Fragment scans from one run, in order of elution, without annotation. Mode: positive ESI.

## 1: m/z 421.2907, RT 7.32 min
109.061, 29%; 111.039, 26%; 149.014, 28%; 161.045, 30%; 217.055, 27%; 385.268, 51%; 403.281, 100%; 404.276, 26%; 405.286, 28%; 419.291, 28%

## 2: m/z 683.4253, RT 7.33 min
159.000, 10%; 184.076, 17%; 353.208, 100%; 353.320, 8%; 354.211, 27%; 377.261, 8%; 403.278, 8%; 463.757, 9%; 505.812, 8%; 524.808, 9%

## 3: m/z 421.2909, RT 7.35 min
111.008, 15%; 111.115, 13%; 285.904, 18%; 319.206, 17%; 333.194, 20%; 364.175, 15%; 367.184, 16%; 403.279, 100%; 404.285, 23%; 419.306, 14%

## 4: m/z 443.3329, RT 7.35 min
97.062, 14%; 145.021, 13%; 161.095, 17%; 181.011, 13%; 184.076, 15%; 201.119, 13%; 301.098, 14%; 377.266, 25%; 441.228, 16%; 443.332, 100%

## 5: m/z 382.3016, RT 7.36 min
109.066, 40%; 133.101, 75%; 137.131, 54%; 179.142, 100%; 193.159, 37%; 293.288, 60%; 303.267, 91%; 321.279, 44%; 331.263, 37%; 349.271, 37%

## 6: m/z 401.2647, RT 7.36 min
139.006, 20%; 143.081, 19%; 147.041, 18%; 161.131, 19%; 161.960, 18%; 187.148, 20%; 199.111, 19%; 211.150, 19%; 227.027, 20%; 399.311, 100%

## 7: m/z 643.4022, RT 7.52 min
220.083, 8%; 281.122, 9%; 309.167, 8%; 339.190, 8%; 341.179, 100%; 342.182, 16%; 359.192, 17%; 361.178, 8%; 479.126, 8%; 495.260, 8%

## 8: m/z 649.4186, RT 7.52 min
213.130, 29%; 347.189, 100%; 348.197, 34%; 351.225, 27%; 531.310, 35%; 561.287, 26%; 575.312, 51%; 593.321, 28%; 617.327, 27%; 635.342, 66%

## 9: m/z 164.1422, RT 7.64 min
106.061, 22%; 107.071, 20%; 120.084, 34%; 121.088, 17%; 129.071, 21%; 134.099, 35%; 135.103, 100%; 136.106, 18%; 148.112, 17%; 149.123, 21%

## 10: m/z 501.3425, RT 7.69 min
107.088, 25%; 135.007, 17%; 251.145, 18%; 263.085, 16%; 288.923, 16%; 289.218, 18%; 367.205, 17%; 397.172, 21%; 402.253, 19%; 501.341, 100%

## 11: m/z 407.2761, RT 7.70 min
104.107, 8%; 150.026, 7%; 162.949, 7%; 167.106, 6%; 184.071, 7%; 249.096, 6%; 267.864, 7%; 281.169, 27%; 295.151, 21%; 407.275, 100%

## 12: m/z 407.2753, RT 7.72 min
121.103, 15%; 142.128, 15%; 149.018, 13%; 191.032, 13%; 254.919, 15%; 277.139, 14%; 282.171, 15%; 295.150, 28%; 296.152, 15%; 407.275, 100%

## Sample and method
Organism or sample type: Acropora yongei
Acquired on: maXis
Sample: extract: 70% methanol; method: C18 UPLC, positive ESI, maXis Q-TOF; material: coral tissue extract
Project: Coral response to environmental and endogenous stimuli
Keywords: coral, bleaching, growth, ontogeny
